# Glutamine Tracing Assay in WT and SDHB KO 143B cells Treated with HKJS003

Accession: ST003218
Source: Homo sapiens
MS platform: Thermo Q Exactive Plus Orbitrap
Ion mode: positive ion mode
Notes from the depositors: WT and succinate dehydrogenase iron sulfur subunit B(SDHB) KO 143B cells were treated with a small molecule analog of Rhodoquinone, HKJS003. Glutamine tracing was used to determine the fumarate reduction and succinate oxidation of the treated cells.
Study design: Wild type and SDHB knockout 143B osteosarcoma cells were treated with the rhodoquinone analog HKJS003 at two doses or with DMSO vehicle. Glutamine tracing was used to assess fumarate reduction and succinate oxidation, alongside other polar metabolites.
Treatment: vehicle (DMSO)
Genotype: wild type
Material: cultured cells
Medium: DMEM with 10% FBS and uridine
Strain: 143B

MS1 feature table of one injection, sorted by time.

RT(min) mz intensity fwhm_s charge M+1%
6.49 371.163 7.2e4 39 - -
6.49 258.072 6.9e4 11 - -
6.49 185.129 6.0e4 56 - -
6.49 237.185 5.7e4 57 - -
6.49 108.058 5.4e4 20 - -
6.49 142.948 5.3e4 17 - -
6.49 212.085 5.1e4 14 - -
6.49 760.584 4.8e4 14 - -
6.49 336.121 4.5e4 10 - -
6.49 183.138 4.2e4 13 - -
6.49 134.118 4.0e4 19 - -
6.49 237.052 3.5e4 11 - -
6.51 291.085 1.4e5 12 - -
6.51 301.111 1.3e5 13 - -
6.51 374.214 1.3e5 10 - -
6.51 217.118 8.3e4 24 - -
6.51 238.086 7.6e4 13 - -
6.51 257.057 7.2e4 17 - -
6.51 170.129 6.1e4 106 - -
6.51 203.077 5.4e4 11 - -
6.51 304.176 3.5e4 9 - -
6.54 298.161 1.7e5 13 - -
6.54 320.143 1.7e5 13 - -
6.54 130.164 1.4e5 56 - -
6.54 202.043 1.4e5 19 - -
6.54 140.068 1.3e5 14 - -
6.54 396.196 8.7e4 10 - -
6.54 196.064 8.5e4 11 - -
6.54 314.139 7.0e4 10 - -
6.54 251.185 6.9e4 45 - -
6.54 185.117 6.9e4 62 - -
6.54 163.047 6.4e4 9 - -
6.54 168.978 6.3e4 58 - -
6.54 148.087 6.2e4 42 - -
6.54 163.133 6.1e4 115 - -
6.54 314.065 5.4e4 10 - -
6.54 377.229 5.1e4 35 - -
6.54 183.169 5.0e4 16 - -
6.54 139.075 4.8e4 47 - -
6.54 111.081 4.8e4 23 - -
6.54 116.127 4.3e4 29 - -
6.54 171.157 4.3e4 33 - -
6.54 196.133 3.7e4 9 - -
6.54 254.059 3.3e4 7 - -
6.56 288.203 3.4e5 16 - -
6.56 204.087 9.9e4 39 - -
6.56 256.059 9.3e4 22 - -
6.56 418.178 8.1e4 10 - -
6.56 313.067 7.9e4 11 - -
6.56 94.046 6.0e4 46 - -
6.56 261.145 4.7e4 22 - -
6.59 257.124 1.2e5 13 - -
6.59 372.319 8.0e4 125 - -
6.59 114.055 5.7e4 37 - -
6.59 160.133 5.6e4 45 - -
6.59 166.072 4.9e4 10 - -
6.59 125.096 3.8e4 10 - -
6.61 102.067 7.7e4 302 - -
6.61 122.060 6.3e4 16 - -
6.63 306.081 3.5e5 16 - -
6.63 284.099 1.8e5 11 - -
6.63 113.035 6.2e4 7 - -
6.66 194.085 1.7e5 40 - -
6.66 101.060 4.7e4 13 - -
6.68 123.092 1.6e5 7 - -
6.68 322.055 1.5e5 13 - -
6.68 688.200 7.4e4 99 - -
6.68 124.112 5.8e4 53 - -
6.68 184.133 5.8e4 10 - -
6.68 127.123 5.3e4 19 - -
6.71 116.066 3.8e5 16 - -
6.71 156.102 3.0e5 17 - -
6.71 152.057 2.3e5 17 - -
6.71 113.060 5.9e4 59 - -
6.73 183.149 1.4e5 139 - -
6.73 144.066 1.4e5 16 - -
6.73 122.091 9.7e4 14 - -
6.73 161.032 6.9e4 7 - -
6.75 116.064 2.5e5 17 - -
6.75 116.082 1.7e5 9 - -
6.75 146.165 1.6e5 89 - -
6.75 116.059 1.4e5 11 - -
6.75 164.144 8.2e4 164 - -
6.75 122.075 7.7e4 13 - -
6.75 220.093 7.6e4 9 - -
6.75 137.082 6.7e4 44 - -
6.75 85.040 5.4e4 10 - -
6.75 97.085 5.3e4 66 - -
6.75 173.129 4.2e4 13 - -
6.78 160.035 3.3e5 19 - -
6.78 122.089 2.7e5 16 - -
6.78 124.089 1.8e5 13 - -
6.78 116.078 1.8e5 13 - -
6.78 116.058 1.7e5 7 - -
6.78 74.073 1.5e5 17 - -
6.78 166.048 1.1e5 16 - -
6.78 206.154 9.2e4 13 - -
6.78 150.128 8.2e4 168 - -
6.78 388.342 7.8e4 17 - -
6.78 160.107 7.5e4 13 - -
6.78 121.075 6.7e4 11 - -
6.78 148.087 5.7e4 43 - -
6.80 163.111 3.8e5 14 - -
6.80 138.053 3.6e5 14 - -
6.80 143.069 2.0e5 14 - -
6.80 130.154 1.4e5 23 - -
6.80 223.108 1.4e5 14 - -
6.80 223.169 1.1e5 92 - -
6.80 286.238 8.1e4 27 - -
6.80 241.180 8.0e4 106 - -
6.80 234.222 7.6e4 125 - -
6.80 261.121 7.3e4 20 - -
6.80 103.055 6.7e4 10 - -
6.80 313.176 5.3e4 10 - -
6.82 227.048 1.4e5 21 - -
6.82 145.097 1.1e5 165 - -
6.82 225.173 9.5e4 52 - -
6.82 155.129 9.3e4 172 - -
6.82 132.166 9.0e4 70 - -
6.82 161.104 8.9e4 10 - -
6.82 107.967 8.7e4 39 - -
6.82 140.118 7.7e4 85 - -
6.82 108.057 7.3e4 13 - -
6.82 180.045 6.6e4 30 - -
6.82 333.172 6.5e4 16 - -
6.82 153.114 6.4e4 27 - -
6.82 172.112 6.0e4 92 - -
6.85 211.105 3.0e5 13 - -
6.85 87.092 2.4e5 101 - -
6.85 109.076 2.4e5 92 - -
6.85 73.076 1.7e5 13 - -
6.85 191.130 1.3e5 17 - -
6.85 160.097 1.3e5 16 - -
6.85 152.082 1.0e5 75 - -
6.85 101.116 8.0e4 85 - -
6.85 156.113 7.2e4 59 - -
6.85 106.065 7.1e4 24 - -
6.85 158.165 7.1e4 39 - -
6.85 149.082 7.0e4 52 - -
6.85 137.107 6.5e4 122 - -
6.85 203.223 6.0e4 60 - -
6.85 227.079 4.9e4 9 - -
6.87 95.050 3.7e5 17 - -
6.87 204.063 2.8e5 14 - -
6.87 121.065 2.3e5 16 - -
6.87 327.158 1.5e5 17 - -
6.87 137.060 1.2e5 17 - -
6.87 116.053 1.1e5 26 - -
6.87 206.081 9.9e4 9 - -
6.87 192.074 8.5e4 16 - -
6.87 160.076 8.3e4 16 - -
6.87 150.103 7.9e4 32 - -
6.87 242.158 7.9e4 7 - -
6.87 241.216 7.2e4 122 - -
6.87 188.128 6.4e4 27 - -
6.87 188.111 4.2e4 45 - -
6.90 158.093 4.1e5 13 - -
6.90 183.079 2.2e5 20 - -
6.90 132.081 1.2e5 17 - -
6.90 260.197 9.9e4 36 - -
6.90 332.175 8.8e4 13 - -
6.90 115.070 6.2e4 19 - -
6.90 267.072 5.8e4 16 - -
6.92 164.071 1.2e5 13 - -
6.92 760.221 1.2e5 75 - -
6.92 109.065 7.2e4 24 - -
6.92 130.050 5.6e4 16 - -
6.92 445.165 4.1e4 11 - -
6.94 241.155 3.8e5 17 - -
6.94 242.019 1.4e5 17 - -
6.94 437.133 9.8e4 19 - -
6.94 115.051 8.6e4 23 - -
6.94 133.061 7.7e4 11 - -
6.94 143.118 7.4e4 50 - -
6.94 168.102 7.0e4 26 - -
6.94 167.082 6.1e4 62 - -
6.94 92.058 5.9e4 11 - -
6.94 84.056 5.6e4 47 - -
6.94 613.184 4.3e4 17 - -
6.94 96.056 4.1e4 14 - -
6.97 286.104 1.1e5 21 - -
6.97 146.154 1.1e5 99 - -
6.97 429.101 9.2e4 17 - -
6.97 129.139 8.6e4 56 - -
6.97 165.068 7.7e4 43 - -
6.97 105.070 5.4e4 23 - -
6.97 307.065 5.3e4 10 - -
6.97 302.081 4.9e4 10 - -
6.97 149.060 4.6e4 11 - -
6.97 322.187 4.6e4 9 - -
6.99 163.054 7.9e4 65 - -
6.99 167.129 4.2e4 19 - -
7.02 285.070 7.3e4 13 - -
7.02 163.098 6.7e4 32 - -
7.02 139.098 6.3e4 24 - -
7.02 570.458 6.2e4 49 - -
7.02 230.114 6.2e4 19 - -
7.02 225.124 4.9e4 10 - -
7.02 168.978 4.4e4 36 - -
7.02 377.229 3.9e4 7 - -
7.02 89.108 3.9e4 12 - -
7.04 248.027 1.5e5 14 - -
7.04 143.082 1.4e5 27 - -
7.04 152.107 8.6e4 207 - -
7.04 163.133 6.9e4 63 - -
7.04 222.112 5.9e4 14 - -
7.04 130.166 5.6e4 32 - -
7.04 149.096 5.6e4 12 - -
7.04 118.090 5.5e4 27 - -
7.04 178.036 4.9e4 22 - -
7.04 200.201 4.9e4 42 - -
7.04 333.300 4.4e4 14 - -
7.04 280.162 4.2e4 7 - -
7.06 146.081 2.1e5 23 - -
7.06 199.015 1.3e5 92 - -
7.06 167.013 7.4e4 30 - -
7.06 186.124 7.1e4 37 - -
7.06 167.118 7.1e4 65 - -
7.06 141.091 5.0e4 36 - -
7.06 107.086 4.5e4 12 - -
7.09 229.155 2.9e5 13 - -
7.09 124.041 1.4e5 47 - -
7.09 141.051 7.8e4 26 - -
7.09 122.007 6.3e4 14 - -
7.09 343.234 5.4e4 13 - -
7.09 204.087 3.9e4 10 - -
7.11 144.928 1.8e5 12 - -
7.11 169.977 7.4e4 39 - -
7.11 181.097 3.4e4 12 - -
7.14 157.989 2.0e5 93 - -
7.14 82.014 4.7e4 20 - -
7.14 216.160 4.5e4 24 - -
7.14 78.956 4.3e4 7 - -
7.14 194.154 4.0e4 10 - -
7.14 120.056 3.8e4 16 - -
7.14 111.067 3.7e4 9 - -
7.16 146.093 7.7e4 14 - -
7.16 399.250 7.2e4 39 - -
7.16 186.944 6.8e4 9 - -
7.16 123.117 5.3e4 52 - -
7.16 220.133 4.4e4 19 - -
7.16 300.202 4.0e4 26 - -
7.18 131.156 8.3e4 188 - -
7.18 180.113 3.1e4 13 - -
7.21 181.009 8.9e4 10 - -
7.21 177.051 7.3e4 10 - -
7.21 155.093 5.0e4 19 - -
7.21 184.108 4.7e4 13 - -
7.21 96.056 4.6e4 13 - -
7.21 144.077 4.6e4 23 - -
7.21 140.144 4.4e4 24 - -
7.21 182.154 4.2e4 12 - -
7.21 210.113 3.9e4 20 - -
7.23 151.035 1.8e5 37 - -
7.23 130.164 1.3e5 56 - -
7.23 171.138 8.1e4 185 - -
7.23 119.086 7.2e4 29 - -
7.23 137.071 7.1e4 60 - -
7.23 116.127 5.1e4 42 - -
7.23 393.206 4.6e4 20 - -
7.23 313.321 3.8e4 13 - -
7.23 148.043 3.8e4 7 - -
7.26 178.109 1.2e5 10 - -
7.26 162.107 1.2e5 12 - -
7.26 428.276 1.0e5 34 - -
7.26 87.045 1.0e5 13 - -
7.26 292.036 7.7e4 13 - -
7.26 280.044 7.2e4 7 - -
7.26 248.237 6.6e4 167 - -
7.26 118.091 6.5e4 36 - -
7.26 202.144 6.1e4 122 - -
7.26 256.119 4.7e4 9 - -
7.26 339.264 4.6e4 7 - -
7.26 163.113 4.5e4 12 - -
7.26 614.484 4.2e4 14 - -
7.28 284.197 1.7e5 17 - -
7.28 213.124 1.1e5 20 - -
7.28 82.946 7.6e4 35 - -
7.28 174.089 5.7e4 9 - -
7.28 215.984 5.1e4 7 - -
7.28 96.922 4.9e4 33 - -
7.28 204.009 4.8e4 7 - -
7.28 243.109 4.8e4 9 - -
7.28 417.377 3.4e4 17 - -
7.30 210.017 2.4e5 12 - -
7.30 197.090 2.2e5 13 - -
7.30 198.089 1.4e5 12 - -
7.30 251.140 1.2e5 16 - -
7.30 179.106 1.0e5 16 - -
7.30 121.975 6.7e4 20 - -
7.30 344.228 3.4e4 16 - -
7.33 274.187 2.4e5 16 - -
7.33 80.948 2.0e5 39 - -
7.33 385.129 1.2e5 16 - -
7.33 74.024 8.8e4 10 - -
7.33 257.153 7.3e4 13 - -
7.33 388.342 6.8e4 23 - -
7.33 230.175 6.0e4 40 - -
7.33 181.109 4.1e4 27 - -
7.33 105.074 3.7e4 19 - -
7.35 190.050 7.7e4 55 - -
7.35 414.178 6.4e4 7 - -
7.35 277.200 6.1e4 53 - -
7.35 183.113 5.8e4 49 - -
7.35 85.029 3.7e4 9 - -
7.35 153.114 3.7e4 9 - -
7.35 104.024 3.5e4 7 - -
7.38 286.130 1.5e5 12 - -
7.38 147.022 9.1e4 12 - -
7.38 255.135 8.4e4 29 - -
7.38 107.071 5.0e4 33 - -
7.38 280.163 4.3e4 24 - -
7.40 291.022 1.5e5 9 - -
7.40 97.040 7.3e4 22 - -
7.40 252.145 5.8e4 29 - -
7.40 141.066 5.7e4 50 - -
7.40 251.201 5.2e4 45 - -
7.40 179.092 4.8e4 29 - -
7.40 333.300 4.6e4 24 - -
7.40 193.123 3.8e4 13 - -
7.40 239.201 3.6e4 19 - -
7.42 269.040 3.7e5 10 - -
7.42 98.985 1.8e5 10 - -
7.42 292.116 1.4e5 10 - -
7.42 203.103 1.3e5 13 - -
7.42 277.090 1.1e5 17 - -
7.42 344.091 1.1e5 9 - -
7.42 143.045 1.0e5 6 - -
7.42 205.069 8.6e4 14 - -
7.42 184.030 8.1e4 29 - -
7.42 224.113 7.9e4 13 - -
7.42 142.948 4.5e4 14 - -
7.42 111.081 4.4e4 7 - -
7.45 300.165 2.2e5 13 - -
7.45 173.021 9.4e4 9 - -
7.45 246.181 8.0e4 10 - -
7.45 429.208 7.9e4 13 - -
7.45 222.116 7.0e4 52 - -
7.45 163.075 5.1e4 33 - -
7.45 377.229 4.9e4 24 - -
7.45 209.104 4.7e4 9 - -
7.45 147.077 4.7e4 12 - -
7.45 406.132 3.9e4 12 - -
7.47 140.011 9.5e4 12 - -
7.47 216.087 7.0e4 7 - -
7.47 119.086 6.8e4 7 - -
7.47 200.008 6.4e4 24 - -
7.47 254.070 5.7e4 7 - -
7.47 272.134 4.8e4 10 - -
7.50 212.085 8.7e4 14 - -
7.50 180.138 5.2e4 23 - -
7.50 182.154 4.3e4 16 - -
7.52 222.098 8.6e4 14 - -
7.52 255.107 6.3e4 12 - -
7.52 108.058 6.0e4 19 - -
7.52 761.220 4.2e4 13 - -
7.52 199.170 4.1e4 23 - -
7.52 614.484 3.9e4 10 - -
7.52 170.081 3.7e4 14 - -
7.54 204.087 1.7e5 22 - -
7.54 384.150 1.6e5 20 - -
7.54 156.984 1.3e5 27 - -
7.54 194.010 7.6e4 24 - -
7.54 178.036 4.4e4 17 - -
7.54 133.086 3.7e4 9 - -
7.57 366.140 7.1e4 14 - -
7.57 196.007 6.9e4 19 - -
7.57 186.076 6.8e4 22 - -
7.57 264.108 6.5e4 16 - -
7.57 287.060 6.0e4 12 - -
7.57 215.094 5.0e4 14 - -
7.57 197.154 4.7e4 27 - -
7.57 169.122 4.4e4 10 - -
7.57 122.060 4.1e4 12 - -
7.57 95.050 3.8e4 7 - -
7.59 212.085 1.1e5 22 - -
7.59 662.061 7.4e4 12 - -
7.59 304.087 5.7e4 13 - -
7.59 152.983 5.4e4 17 - -
7.59 339.048 5.2e4 7 - -
7.59 132.081 4.3e4 19 - -
7.59 314.105 3.7e4 10 - -
7.62 179.041 3.5e5 13 - -
7.62 442.060 2.3e5 13 - -
7.62 138.055 1.2e5 24 - -
7.62 241.130 1.1e5 14 - -
7.62 660.064 9.8e4 12 - -
7.62 609.057 7.6e4 12 - -
7.62 658.067 7.3e4 12 - -
7.62 550.063 6.1e4 12 - -
7.62 232.043 6.0e4 7 - -
7.62 656.070 4.8e4 7 - -
7.62 137.096 4.4e4 14 - -
7.62 368.079 3.8e4 13 - -
7.64 177.044 3.6e5 13 - -
7.64 391.054 3.0e5 13 - -
7.64 393.051 2.8e5 13 - -
7.64 287.044 2.6e5 10 - -
7.64 495.063 1.9e5 13 - -
7.64 395.048 1.6e5 12 - -
